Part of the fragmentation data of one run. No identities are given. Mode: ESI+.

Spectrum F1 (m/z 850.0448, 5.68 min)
808.008 = 1000; 850.040 = 217; 809.007 = 169; 549.111 = 167; 245.945 = 139; 675.978 = 133; 153.987 = 128; 543.964 = 123; 139.008 = 119; 563.971 = 115; 446.213 = 79; 533.198 = 79; 445.062 = 78; 175.026 = 77; 205.925 = 74; 657.980 = 71; 291.933 = 70; 256.965 = 67; 309.312 = 62; 635.963 = 62; 315.931 = 61; 806.919 = 61

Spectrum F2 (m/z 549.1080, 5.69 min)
549.107 = 1000; 135.063 = 35; 123.043 = 29; 189.044 = 27; 283.084 = 27; 279.090 = 26; 533.302 = 26; 257.139 = 26; 106.020 = 25; 157.023 = 25; 547.112 = 25; 205.127 = 24; 476.982 = 24; 95.011 = 24; 320.190 = 24; 343.180 = 24; 457.035 = 24; 345.978 = 23; 95.086 = 23; 156.048 = 23; 319.115 = 22; 420.047 = 22

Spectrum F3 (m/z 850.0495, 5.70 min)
808.005 = 1000; 227.934 = 256; 809.002 = 234; 850.038 = 231; 676.000 = 206; 427.068 = 166; 655.963 = 156; 228.908 = 136; 248.917 = 129; 329.165 = 127; 515.197 = 120; 216.953 = 113; 249.049 = 113; 553.191 = 113; 445.084 = 111; 695.947 = 111; 177.001 = 107; 212.918 = 107; 175.994 = 104; 87.043 = 102; 139.073 = 102; 151.102 = 102

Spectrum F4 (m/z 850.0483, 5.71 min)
808.004 = 1000; 808.998 = 230; 227.926 = 192; 850.054 = 159; 675.984 = 107; 279.024 = 94; 125.018 = 85; 225.931 = 76; 137.056 = 72; 245.936 = 69; 299.266 = 69; 655.967 = 68; 411.949 = 64; 124.082 = 56; 241.954 = 55; 335.228 = 55; 300.264 = 54; 573.392 = 54; 172.999 = 52; 532.952 = 52; 159.119 = 51; 247.099 = 51

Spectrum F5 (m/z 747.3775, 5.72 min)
747.375 = 1000; 195.086 = 108; 518.294 = 62; 367.171 = 41; 353.166 = 40; 335.190 = 37; 97.065 = 34; 354.164 = 32; 367.134 = 32; 297.103 = 32; 373.189 = 31; 323.145 = 31; 299.103 = 29; 254.126 = 29; 691.310 = 29; 390.113 = 28; 535.284 = 28; 345.157 = 27; 462.224 = 26; 243.052 = 26; 259.107 = 26; 315.101 = 26

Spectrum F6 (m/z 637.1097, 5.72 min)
637.109 = 1000; 417.034 = 38; 105.072 = 37; 208.038 = 36; 311.178 = 34; 430.181 = 33; 175.005 = 32; 361.174 = 32; 375.125 = 32; 239.026 = 31; 139.030 = 30; 321.237 = 30; 125.036 = 29; 157.085 = 29; 445.088 = 29; 145.974 = 28; 149.047 = 28; 183.065 = 28; 635.426 = 28; 110.976 = 27; 277.142 = 27; 124.051 = 26

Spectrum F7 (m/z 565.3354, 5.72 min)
565.337 = 1000; 221.107 = 100; 197.079 = 92; 214.084 = 89; 193.085 = 84; 563.380 = 84; 177.111 = 82; 121.103 = 79; 254.122 = 76; 403.191 = 69; 175.039 = 67; 523.253 = 66; 141.062 = 64; 195.107 = 64; 395.185 = 64; 183.065 = 62; 239.123 = 62; 355.020 = 62; 513.321 = 62; 342.162 = 61; 395.922 = 61; 512.249 = 61

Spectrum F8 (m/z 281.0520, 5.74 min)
267.002 = 1000; 281.051 = 872; 248.988 = 583; 265.023 = 583; 279.123 = 573; 225.044 = 479; 191.001 = 270; 247.248 = 246; 268.984 = 246; 177.021 = 237; 241.025 = 237; 125.125 = 228; 145.041 = 204; 177.131 = 204; 219.943 = 204; 85.027 = 190; 154.130 = 190; 178.964 = 185; 141.127 = 180; 192.975 = 180; 86.065 = 171; 180.000 = 171

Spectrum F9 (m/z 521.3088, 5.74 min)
521.314 = 1000; 223.062 = 169; 225.044 = 137; 299.064 = 131; 191.005 = 90; 449.049 = 87; 224.995 = 84; 120.996 = 74; 519.283 = 69; 297.137 = 66; 213.041 = 65; 409.184 = 60; 519.320 = 60; 253.070 = 59; 152.042 = 54; 475.277 = 52; 98.974 = 51; 123.116 = 51; 253.105 = 49; 260.023 = 47; 331.007 = 46; 461.052 = 46

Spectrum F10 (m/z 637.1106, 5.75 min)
637.109 = 1000; 189.047 = 44; 139.005 = 42; 615.135 = 41; 123.081 = 40; 115.078 = 39; 157.028 = 39; 262.991 = 39; 327.156 = 37; 110.070 = 36; 207.099 = 36; 335.154 = 34; 165.138 = 32; 122.979 = 30; 550.662 = 30; 247.020 = 29; 233.105 = 28; 575.351 = 28; 182.087 = 28; 509.217 = 28; 334.149 = 27; 100.053 = 26

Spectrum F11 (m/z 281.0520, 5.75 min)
267.001 = 1000; 248.989 = 358; 207.035 = 351; 265.023 = 208; 279.119 = 159; 279.161 = 155; 149.023 = 143; 227.022 = 138; 167.122 = 108; 225.045 = 108; 151.104 = 98; 183.128 = 98; 193.012 = 98; 97.111 = 96; 130.090 = 94; 205.012 = 91; 211.009 = 89; 81.071 = 84; 179.007 = 84; 198.962 = 84; 79.052 = 82; 266.023 = 82

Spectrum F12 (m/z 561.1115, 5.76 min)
561.111 = 1000; 225.064 = 18; 299.063 = 18; 191.007 = 17; 97.067 = 17; 223.064 = 13; 281.060 = 13; 301.052 = 12; 224.066 = 12; 103.073 = 11; 297.036 = 11; 421.667 = 11; 295.120 = 10; 361.147 = 10; 207.028 = 9; 99.046 = 9; 157.113 = 9; 250.132 = 9; 233.188 = 8; 278.086 = 8; 206.979 = 8; 300.065 = 8

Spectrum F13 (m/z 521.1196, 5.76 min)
225.044 = 1000; 223.065 = 812; 299.064 = 532; 207.033 = 462; 191.001 = 287; 209.014 = 261; 226.050 = 213; 224.065 = 153; 281.050 = 137; 300.066 = 119; 301.061 = 115; 265.021 = 88; 282.056 = 86; 208.030 = 81; 227.036 = 75; 267.015 = 56; 248.988 = 54; 283.044 = 52; 449.044 = 48; 297.088 = 44; 181.063 = 40; 314.921 = 37

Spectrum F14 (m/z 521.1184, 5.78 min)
223.065 = 1000; 225.044 = 852; 299.064 = 605; 207.032 = 510; 191.003 = 265; 300.070 = 237; 281.049 = 228; 208.036 = 178; 226.046 = 155; 224.069 = 148; 209.015 = 125; 266.997 = 90; 227.057 = 86; 170.051 = 77; 445.066 = 68; 228.022 = 66; 93.072 = 65; 133.013 = 65; 356.069 = 64; 283.034 = 60; 227.026 = 59; 210.011 = 56

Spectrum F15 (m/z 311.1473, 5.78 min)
225.043 = 1000; 207.036 = 625; 191.001 = 443; 209.012 = 367; 113.058 = 242; 137.059 = 239; 248.991 = 227; 309.162 = 227; 141.092 = 224; 137.112 = 220; 309.323 = 212; 309.143 = 205; 311.149 = 197; 196.976 = 189; 139.038 = 178; 186.960 = 178; 95.044 = 174; 237.113 = 170; 254.182 = 163; 223.037 = 159; 235.132 = 159; 249.151 = 159

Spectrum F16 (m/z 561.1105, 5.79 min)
561.108 = 1000; 559.129 = 228; 139.007 = 179; 329.157 = 163; 109.101 = 147; 137.065 = 138; 365.202 = 126; 212.111 = 122; 307.182 = 106; 327.333 = 99; 123.043 = 97; 151.981 = 97; 184.166 = 97; 321.241 = 97; 403.240 = 97; 282.285 = 92; 255.114 = 90; 223.103 = 87; 559.304 = 87; 149.019 = 85; 202.106 = 85; 208.028 = 83

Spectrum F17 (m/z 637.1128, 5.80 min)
637.106 = 1000; 153.051 = 99; 574.319 = 96; 86.059 = 81; 179.113 = 81; 335.175 = 74; 417.036 = 74; 130.983 = 72; 338.080 = 72; 285.109 = 70; 169.088 = 68; 231.055 = 68; 357.046 = 68; 365.014 = 68; 479.160 = 68; 635.328 = 68; 406.091 = 66; 463.212 = 64; 635.423 = 64; 287.153 = 62; 372.004 = 62; 385.193 = 62

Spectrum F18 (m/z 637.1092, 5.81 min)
637.110 = 1000; 329.186 = 33; 97.066 = 31; 411.097 = 31; 225.042 = 29; 252.965 = 28; 137.098 = 26; 195.112 = 24; 249.037 = 24; 463.036 = 24; 268.202 = 23; 635.347 = 23; 206.979 = 22; 121.062 = 21; 392.078 = 20; 169.018 = 20; 265.133 = 20; 103.010 = 19; 372.192 = 19; 193.046 = 19; 317.128 = 18; 333.214 = 18

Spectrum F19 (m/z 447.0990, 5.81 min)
344.978 = 1000; 326.965 = 759; 91.060 = 638; 345.977 = 411; 324.984 = 236; 346.975 = 210; 415.029 = 198; 223.033 = 167; 359.044 = 167; 314.929 = 164; 325.960 = 164; 241.088 = 155; 149.044 = 141; 213.044 = 141; 205.122 = 138; 445.328 = 138; 328.957 = 132; 99.045 = 129; 214.031 = 126; 115.074 = 118; 362.992 = 118; 197.083 = 115

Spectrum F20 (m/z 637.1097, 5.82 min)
637.111 = 1000; 112.991 = 49; 123.083 = 45; 635.349 = 42; 369.150 = 38; 279.125 = 32; 179.068 = 31; 143.059 = 30; 317.067 = 29; 309.127 = 29; 151.067 = 28; 289.052 = 28; 342.266 = 28; 437.006 = 26; 219.153 = 26; 325.125 = 26; 193.123 = 25; 192.971 = 24; 371.049 = 24; 253.111 = 24; 101.062 = 23; 237.121 = 23

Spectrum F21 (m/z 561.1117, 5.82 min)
561.110 = 1000; 559.348 = 43; 225.064 = 35; 300.058 = 29; 341.170 = 29; 360.209 = 27; 299.088 = 26; 559.398 = 24; 123.083 = 22; 113.059 = 21; 224.080 = 21; 123.116 = 21; 287.049 = 21; 312.140 = 21; 139.069 = 20; 301.050 = 20; 165.091 = 20; 559.117 = 20; 91.079 = 19; 255.120 = 19; 357.149 = 19; 380.983 = 19

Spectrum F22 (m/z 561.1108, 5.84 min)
561.111 = 1000; 559.138 = 34; 224.064 = 25; 211.092 = 22; 226.049 = 21; 164.076 = 17; 283.056 = 17; 301.069 = 17; 401.002 = 15; 559.312 = 15; 507.493 = 13; 109.028 = 13; 227.038 = 12; 309.092 = 12; 356.077 = 12; 481.289 = 12; 127.007 = 12; 225.062 = 12; 86.059 = 11; 279.130 = 11; 223.133 = 11; 118.953 = 10

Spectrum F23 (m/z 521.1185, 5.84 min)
223.065 = 1000; 225.046 = 793; 299.061 = 526; 207.036 = 514; 281.053 = 248; 191.001 = 238; 300.064 = 195; 283.044 = 168; 449.045 = 165; 301.064 = 143; 266.016 = 140; 209.012 = 137; 265.023 = 123; 227.045 = 113; 267.012 = 91; 208.029 = 89; 224.058 = 80; 224.090 = 80; 226.043 = 80; 297.085 = 79; 179.069 = 76; 486.027 = 76

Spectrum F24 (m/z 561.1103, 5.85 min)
561.113 = 1000; 411.102 = 46; 559.391 = 40; 223.066 = 37; 224.036 = 29; 301.060 = 29; 225.038 = 28; 515.353 = 28; 137.056 = 27; 252.960 = 27; 311.157 = 27; 225.054 = 26; 285.175 = 24; 153.062 = 24; 267.121 = 24; 120.995 = 23; 129.000 = 23; 313.185 = 23; 97.064 = 22; 303.140 = 22; 266.020 = 22; 171.035 = 21

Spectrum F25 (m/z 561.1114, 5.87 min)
561.112 = 1000; 357.074 = 18; 559.137 = 15; 223.064 = 15; 301.061 = 14; 197.080 = 10; 356.076 = 10; 207.030 = 8; 266.998 = 8; 124.049 = 7; 403.236 = 7; 469.653 = 7; 206.952 = 7; 374.115 = 7; 297.081 = 7; 109.067 = 6; 175.047 = 6; 310.061 = 6; 311.171 = 6; 299.060 = 6; 375.046 = 6; 226.049 = 6

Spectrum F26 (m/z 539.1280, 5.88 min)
299.063 = 1000; 355.072 = 921; 223.065 = 905; 281.051 = 414; 225.046 = 394; 356.072 = 338; 300.062 = 292; 207.035 = 206; 267.000 = 183; 498.494 = 181; 301.061 = 162; 227.039 = 152; 282.049 = 149; 224.067 = 137; 357.069 = 135; 429.090 = 129; 283.028 = 102; 285.011 = 96; 371.106 = 95; 191.000 = 83; 147.064 = 72; 226.041 = 64

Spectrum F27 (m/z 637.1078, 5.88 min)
637.108 = 1000; 191.109 = 45; 189.046 = 35; 327.039 = 29; 153.024 = 27; 279.118 = 27; 354.663 = 27; 212.152 = 27; 251.126 = 26; 135.075 = 25; 181.085 = 24; 323.146 = 24; 329.140 = 24; 217.125 = 24; 249.107 = 24; 582.029 = 24; 155.069 = 23; 267.149 = 23; 282.016 = 23; 308.105 = 23; 445.066 = 23; 437.324 = 22

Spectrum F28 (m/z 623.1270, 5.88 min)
623.133 = 1000; 290.926 = 99; 126.975 = 88; 289.943 = 87; 331.970 = 85; 164.957 = 80; 540.009 = 79; 287.946 = 76; 529.024 = 74; 274.930 = 73; 209.078 = 66; 455.990 = 66; 541.026 = 66; 247.932 = 63; 291.942 = 60; 246.917 = 58; 281.008 = 58; 558.020 = 58; 167.942 = 56; 252.938 = 54; 265.938 = 52; 420.010 = 52

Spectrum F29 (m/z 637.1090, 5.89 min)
637.112 = 1000; 179.036 = 42; 635.381 = 28; 159.044 = 23; 446.062 = 21; 535.986 = 20; 358.158 = 18; 265.142 = 16; 395.157 = 16; 313.148 = 16; 353.164 = 16; 194.907 = 15; 502.593 = 15; 113.060 = 14; 197.082 = 14; 254.160 = 14; 463.047 = 14; 243.060 = 14; 240.110 = 13; 491.055 = 13; 179.068 = 13; 391.274 = 13

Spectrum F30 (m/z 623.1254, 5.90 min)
623.124 = 1000; 621.103 = 131; 247.933 = 105; 621.308 = 102; 212.918 = 101; 115.077 = 99; 227.989 = 93; 213.060 = 92; 413.994 = 87; 225.930 = 84; 539.989 = 84; 227.929 = 83; 232.922 = 83; 572.737 = 83; 167.938 = 81; 204.965 = 75; 515.160 = 74; 254.922 = 72; 223.070 = 71; 261.146 = 71; 185.952 = 69; 199.146 = 69

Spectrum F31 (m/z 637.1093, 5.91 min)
637.105 = 1000; 635.409 = 143; 201.082 = 130; 435.101 = 125; 447.169 = 120; 251.088 = 117; 123.047 = 114; 137.099 = 107; 179.042 = 107; 197.079 = 107; 297.122 = 104; 253.071 = 101; 110.070 = 99; 255.233 = 99; 519.892 = 99; 97.062 = 96; 250.128 = 94; 345.148 = 94; 634.908 = 94; 157.080 = 91; 188.990 = 91; 212.032 = 91

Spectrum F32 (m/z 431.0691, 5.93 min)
344.978 = 1000; 326.965 = 514; 311.297 = 479; 415.041 = 427; 345.976 = 243; 346.972 = 228; 91.058 = 227; 296.923 = 196; 312.300 = 195; 416.032 = 151; 355.069 = 125; 241.054 = 110; 266.995 = 96; 327.970 = 87; 123.044 = 78; 429.210 = 74; 285.009 = 70; 328.963 = 69; 147.066 = 60; 353.263 = 60; 362.984 = 57; 191.906 = 56

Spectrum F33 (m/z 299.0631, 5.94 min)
285.011 = 1000; 268.980 = 799; 299.062 = 642; 267.000 = 469; 250.968 = 282; 286.012 = 269; 178.965 = 217; 283.030 = 203; 281.052 = 166; 248.988 = 156; 222.939 = 143; 269.979 = 118; 191.001 = 117; 268.000 = 112; 214.985 = 111; 287.007 = 110; 229.002 = 100; 192.982 = 97; 205.018 = 90; 265.017 = 87; 278.976 = 86; 240.947 = 82

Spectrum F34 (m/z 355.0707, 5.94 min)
355.071 = 1000; 285.009 = 766; 268.977 = 307; 286.014 = 219; 91.058 = 185; 303.023 = 124; 101.042 = 114; 267.998 = 104; 250.969 = 100; 332.306 = 99; 222.939 = 98; 240.947 = 85; 269.982 = 77; 286.999 = 74; 267.005 = 72; 192.983 = 71; 313.294 = 65; 109.064 = 59; 209.078 = 56; 214.986 = 55; 207.001 = 52; 257.130 = 51

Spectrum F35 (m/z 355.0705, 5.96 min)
355.069 = 1000; 91.057 = 554; 121.101 = 277; 285.011 = 240; 287.011 = 232; 230.140 = 153; 331.301 = 150; 95.085 = 138; 252.971 = 138; 267.003 = 138; 111.044 = 136; 210.056 = 127; 286.008 = 127; 182.088 = 124; 116.979 = 116; 104.069 = 110; 288.018 = 107; 140.143 = 104; 203.021 = 104; 270.112 = 104; 179.066 = 102; 268.988 = 102

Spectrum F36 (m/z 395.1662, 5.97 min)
395.165 = 1000; 227.046 = 90; 209.031 = 61; 285.043 = 54; 210.016 = 48; 225.064 = 47; 229.039 = 45; 393.191 = 42; 209.085 = 39; 228.044 = 39; 251.028 = 38; 233.124 = 36; 223.064 = 36; 270.999 = 34; 338.163 = 32; 87.057 = 30; 226.048 = 30; 195.127 = 28; 357.214 = 28; 283.123 = 27; 344.875 = 27; 384.773 = 27

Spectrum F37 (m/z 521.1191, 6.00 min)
225.044 = 1000; 223.065 = 846; 299.063 = 708; 415.037 = 662; 207.034 = 425; 344.979 = 407; 191.002 = 320; 417.037 = 225; 326.968 = 193; 224.064 = 191; 416.037 = 182; 300.062 = 163; 281.053 = 159; 149.046 = 141; 226.042 = 137; 209.011 = 130; 208.035 = 116; 167.056 = 103; 227.042 = 102; 345.980 = 98; 227.025 = 95; 228.043 = 84

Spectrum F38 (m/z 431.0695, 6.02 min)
344.978 = 1000; 415.038 = 570; 326.968 = 421; 311.294 = 315; 346.976 = 280; 345.974 = 216; 327.965 = 183; 314.934 = 163; 296.920 = 153; 416.033 = 138; 312.296 = 125; 355.072 = 121; 417.033 = 118; 91.058 = 105; 225.047 = 77; 75.044 = 72; 297.930 = 67; 316.926 = 61; 328.966 = 58; 192.983 = 52; 150.045 = 51; 139.075 = 50

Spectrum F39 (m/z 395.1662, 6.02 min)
395.164 = 1000; 227.041 = 218; 303.071 = 176; 229.048 = 168; 211.008 = 160; 123.041 = 130; 225.067 = 116; 226.064 = 116; 115.090 = 102; 270.999 = 98; 302.062 = 98; 296.054 = 92; 181.085 = 90; 117.067 = 88; 179.104 = 86; 192.999 = 86; 289.003 = 86; 111.068 = 84; 216.001 = 84; 114.951 = 74; 149.046 = 74; 225.110 = 74

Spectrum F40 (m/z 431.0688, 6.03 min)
344.977 = 1000; 415.038 = 586; 326.966 = 306; 345.980 = 260; 91.058 = 216; 416.041 = 213; 346.976 = 168; 311.296 = 118; 417.030 = 109; 314.933 = 89; 328.963 = 80; 327.967 = 77; 355.069 = 65; 297.922 = 50; 347.977 = 41; 312.293 = 36; 167.056 = 36; 296.920 = 36; 146.084 = 32; 419.030 = 32; 121.102 = 31; 298.923 = 31

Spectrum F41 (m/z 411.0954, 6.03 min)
411.096 = 1000; 251.127 = 30; 251.089 = 27; 257.011 = 27; 409.219 = 27; 409.084 = 25; 209.828 = 25; 123.042 = 24; 153.020 = 22; 271.001 = 22; 293.096 = 22; 349.233 = 22; 269.058 = 21; 123.081 = 20; 139.112 = 20; 295.091 = 20; 302.060 = 20; 83.927 = 19; 99.078 = 19; 128.077 = 19; 224.069 = 19; 319.892 = 19

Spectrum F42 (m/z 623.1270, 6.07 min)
623.127 = 1000; 243.941 = 52; 540.005 = 52; 619.444 = 48; 123.042 = 40; 331.951 = 39; 455.995 = 29; 137.057 = 28; 225.044 = 27; 229.923 = 27; 402.991 = 26; 541.012 = 25; 232.925 = 23; 228.916 = 23; 332.955 = 22; 578.094 = 22; 285.955 = 21; 577.078 = 21; 563.110 = 21; 269.936 = 21; 212.924 = 20; 113.059 = 19

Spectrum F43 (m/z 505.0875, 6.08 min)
418.996 = 1000; 402.965 = 448; 149.047 = 297; 400.984 = 297; 419.996 = 297; 326.967 = 184; 384.953 = 179; 385.951 = 168; 344.978 = 158; 420.989 = 158; 401.985 = 152; 403.965 = 137; 167.055 = 134; 327.969 = 112; 491.053 = 106; 91.060 = 99; 489.061 = 95; 421.996 = 94; 296.915 = 88; 150.049 = 77; 386.961 = 77; 147.067 = 71

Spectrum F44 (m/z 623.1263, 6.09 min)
623.128 = 1000; 227.926 = 27; 402.982 = 19; 268.926 = 18; 223.065 = 18; 620.439 = 17; 225.047 = 16; 245.935 = 16; 411.086 = 15; 420.992 = 15; 475.985 = 14; 621.428 = 14; 621.289 = 14; 331.950 = 13; 619.423 = 13; 194.089 = 13; 125.992 = 12; 247.092 = 12; 211.098 = 12; 373.967 = 12; 307.960 = 12; 620.305 = 12

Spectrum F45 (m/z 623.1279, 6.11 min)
623.131 = 1000; 577.078 = 799; 245.934 = 629; 269.935 = 516; 621.316 = 453; 558.014 = 447; 91.060 = 440; 228.917 = 428; 391.971 = 422; 539.994 = 409; 393.974 = 403; 225.932 = 352; 243.942 = 333; 395.970 = 321; 110.077 = 308; 125.992 = 308; 332.937 = 302; 352.658 = 302; 491.046 = 302; 117.109 = 283; 178.065 = 277; 602.030 = 277

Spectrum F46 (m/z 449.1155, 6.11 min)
299.062 = 1000; 225.045 = 925; 209.049 = 766; 207.033 = 468; 209.011 = 416; 149.046 = 341; 344.976 = 308; 227.032 = 299; 355.072 = 247; 281.044 = 218; 224.064 = 214; 300.065 = 208; 190.998 = 198; 210.050 = 195; 416.051 = 188; 249.985 = 175; 167.056 = 169; 223.064 = 166; 359.015 = 153; 137.057 = 149; 192.004 = 143; 282.056 = 143

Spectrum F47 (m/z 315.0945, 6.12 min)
223.066 = 1000; 225.044 = 638; 207.034 = 440; 299.065 = 319; 191.002 = 275; 224.066 = 178; 226.045 = 157; 281.052 = 130; 209.012 = 100; 300.062 = 63; 227.037 = 63; 267.002 = 55; 313.161 = 52; 283.029 = 50; 210.015 = 47; 111.083 = 45; 97.066 = 42; 208.034 = 42

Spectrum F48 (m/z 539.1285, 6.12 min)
285.010 = 1000; 355.071 = 745; 225.045 = 653; 299.062 = 562; 267.002 = 525; 223.064 = 400; 207.031 = 381; 356.070 = 381; 415.041 = 363; 268.978 = 352; 281.055 = 327; 359.030 = 260; 429.091 = 236; 209.013 = 228; 191.001 = 198; 431.088 = 185; 300.061 = 182; 344.978 = 181; 283.027 = 173; 507.498 = 170; 147.065 = 162; 250.965 = 162

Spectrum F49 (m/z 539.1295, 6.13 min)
285.011 = 1000; 267.000 = 825; 223.064 = 818; 355.070 = 748; 299.063 = 731; 225.045 = 644; 268.980 = 520; 429.092 = 471; 281.051 = 401; 207.033 = 387; 415.037 = 384; 250.970 = 376; 286.010 = 344; 359.031 = 307; 297.083 = 292; 191.001 = 275; 300.060 = 222; 326.967 = 191; 373.082 = 178; 149.047 = 175; 178.968 = 173; 416.039 = 170

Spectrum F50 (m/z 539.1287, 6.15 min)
299.062 = 1000; 285.011 = 860; 225.045 = 825; 266.999 = 720; 223.062 = 684; 268.978 = 537; 207.032 = 460; 355.072 = 453; 429.091 = 416; 281.054 = 271; 415.037 = 271; 191.001 = 247; 283.031 = 240; 209.016 = 238; 356.076 = 211; 286.010 = 204; 267.998 = 202; 149.045 = 200; 250.968 = 194; 297.086 = 193; 359.028 = 172; 373.083 = 161

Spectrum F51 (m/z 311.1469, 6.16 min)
225.044 = 1000; 311.146 = 500; 181.087 = 410; 209.018 = 241; 123.041 = 230; 195.097 = 227; 178.998 = 216; 191.010 = 198; 193.086 = 158; 99.044 = 133; 235.134 = 133; 97.064 = 130; 128.964 = 130; 148.037 = 130; 164.083 = 130; 207.033 = 130; 212.115 = 130; 135.049 = 126; 125.022 = 119; 249.012 = 119; 268.293 = 119; 138.035 = 115

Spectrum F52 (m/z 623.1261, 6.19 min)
623.130 = 1000; 228.912 = 101; 329.959 = 73; 209.080 = 71; 621.069 = 70; 123.044 = 63; 269.939 = 60; 331.960 = 59; 225.044 = 56; 269.135 = 55; 179.068 = 54; 558.020 = 52; 619.408 = 50; 291.942 = 47; 620.433 = 45; 91.063 = 44; 204.977 = 44; 296.900 = 43; 475.992 = 43; 173.083 = 40; 95.087 = 39; 217.993 = 39

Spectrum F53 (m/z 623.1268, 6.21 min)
623.128 = 1000; 331.956 = 191; 227.923 = 123; 243.943 = 123; 164.959 = 97; 539.995 = 90; 221.111 = 88; 309.957 = 88; 285.027 = 85; 254.928 = 80; 620.412 = 76; 123.042 = 75; 186.975 = 72; 229.924 = 72; 289.946 = 71; 558.007 = 69; 393.965 = 68; 446.086 = 67; 333.953 = 65; 475.988 = 65; 335.220 = 64; 579.323 = 63

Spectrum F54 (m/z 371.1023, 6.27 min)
355.072 = 1000; 285.011 = 793; 267.000 = 459; 268.980 = 332; 356.072 = 291; 91.058 = 202; 250.969 = 186; 299.063 = 180; 286.011 = 179; 357.070 = 170; 287.010 = 110; 248.991 = 104; 265.020 = 102; 281.051 = 101; 283.034 = 99; 268.001 = 95; 149.046 = 79; 191.002 = 73; 269.980 = 72; 225.045 = 66; 303.022 = 54; 151.023 = 53

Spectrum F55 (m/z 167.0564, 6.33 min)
149.046 = 1000; 167.055 = 672; 133.017 = 398; 151.025 = 311; 120.083 = 258; 84.958 = 164; 125.988 = 144; 121.107 = 120; 152.043 = 120; 148.110 = 110; 123.119 = 94; 109.061 = 60; 151.087 = 43

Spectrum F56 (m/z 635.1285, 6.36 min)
635.130 = 1000; 97.067 = 71; 633.351 = 52; 136.062 = 49; 151.075 = 48; 271.097 = 44; 355.066 = 44; 342.163 = 43; 163.003 = 43; 190.053 = 38; 373.048 = 38; 462.023 = 38; 125.096 = 37; 207.028 = 37; 351.160 = 36; 343.186 = 35; 457.045 = 35; 486.094 = 35; 211.064 = 34; 196.087 = 33; 291.162 = 33; 501.076 = 33

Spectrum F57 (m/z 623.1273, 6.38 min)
623.126 = 1000; 247.933 = 220; 539.997 = 190; 225.932 = 170; 352.947 = 165; 331.952 = 134; 393.973 = 134; 229.921 = 131; 621.065 = 129; 281.138 = 108; 164.091 = 100; 307.150 = 91; 274.932 = 90; 621.327 = 85; 512.055 = 76; 317.199 = 73; 327.180 = 73; 265.943 = 71; 105.987 = 67; 552.345 = 67; 216.100 = 65; 285.944 = 65

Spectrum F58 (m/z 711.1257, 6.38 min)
711.123 = 1000; 123.042 = 185; 709.482 = 123; 295.152 = 85; 137.059 = 83; 325.175 = 77; 369.205 = 70; 221.124 = 64; 369.706 = 64; 407.314 = 64; 212.018 = 62; 285.224 = 62; 650.057 = 62; 197.075 = 61; 215.129 = 61; 95.085 = 59; 211.083 = 59; 223.098 = 59; 158.959 = 58; 467.236 = 58; 135.080 = 56; 223.062 = 55

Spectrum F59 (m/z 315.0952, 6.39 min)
225.044 = 1000; 223.065 = 824; 207.032 = 653; 209.013 = 286; 191.000 = 254; 224.068 = 232; 299.063 = 230; 281.052 = 164; 300.064 = 123; 192.009 = 120; 208.038 = 115; 227.024 = 110; 227.044 = 95; 226.049 = 90; 189.024 = 88; 283.042 = 82; 266.996 = 76; 284.037 = 68; 139.079 = 65; 265.017 = 56; 210.008 = 55; 196.982 = 53

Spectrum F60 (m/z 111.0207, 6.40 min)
88.005 = 1000; 97.010 = 753; 87.005 = 583; 98.007 = 298; 89.002 = 253; 106.014 = 213; 77.998 = 142; 79.997 = 139; 107.012 = 127; 109.019 = 123; 83.993 = 117; 78.999 = 110; 96.014 = 83; 97.101 = 71; 97.965 = 63; 108.013 = 59; 98.998 = 57; 89.954 = 54; 96.982 = 52; 99.950 = 52; 87.031 = 31

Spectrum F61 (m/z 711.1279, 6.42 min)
711.127 = 1000; 123.041 = 50; 137.059 = 44; 111.045 = 42; 197.080 = 36; 250.980 = 34; 123.084 = 33; 708.570 = 33; 709.356 = 33; 485.110 = 31; 195.078 = 28; 709.477 = 27; 193.085 = 26; 382.159 = 26; 491.059 = 25; 179.070 = 24; 279.120 = 23; 215.074 = 22; 252.020 = 22; 399.168 = 21; 101.060 = 19; 177.113 = 19

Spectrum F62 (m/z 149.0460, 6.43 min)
149.048 = 1000; 133.016 = 354; 121.065 = 184; 134.016 = 184; 130.951 = 166; 115.004 = 152; 110.009 = 144; 108.068 = 130; 114.952 = 121; 106.901 = 112; 121.038 = 49

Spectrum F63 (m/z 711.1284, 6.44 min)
711.128 = 1000; 123.043 = 47; 295.150 = 39; 255.122 = 36; 412.098 = 32; 709.404 = 32; 249.151 = 27; 353.132 = 26; 179.068 = 25; 401.203 = 25; 385.184 = 24; 202.997 = 24; 281.136 = 24; 365.165 = 24; 623.048 = 23; 261.040 = 22; 459.217 = 21; 211.026 = 21; 313.165 = 21; 417.035 = 21; 707.374 = 21; 225.042 = 20

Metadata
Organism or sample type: Eggerthella lenta
Instrument: maXis
Preparation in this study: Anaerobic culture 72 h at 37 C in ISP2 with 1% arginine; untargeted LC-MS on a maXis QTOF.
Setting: anaerobic, 37 C
Medium: ISP2 with 1% arginine
Time: 72 h
Method: maXis
Strain: CC82BHI2
Data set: UCSF E lenta cultures of 30 isolates
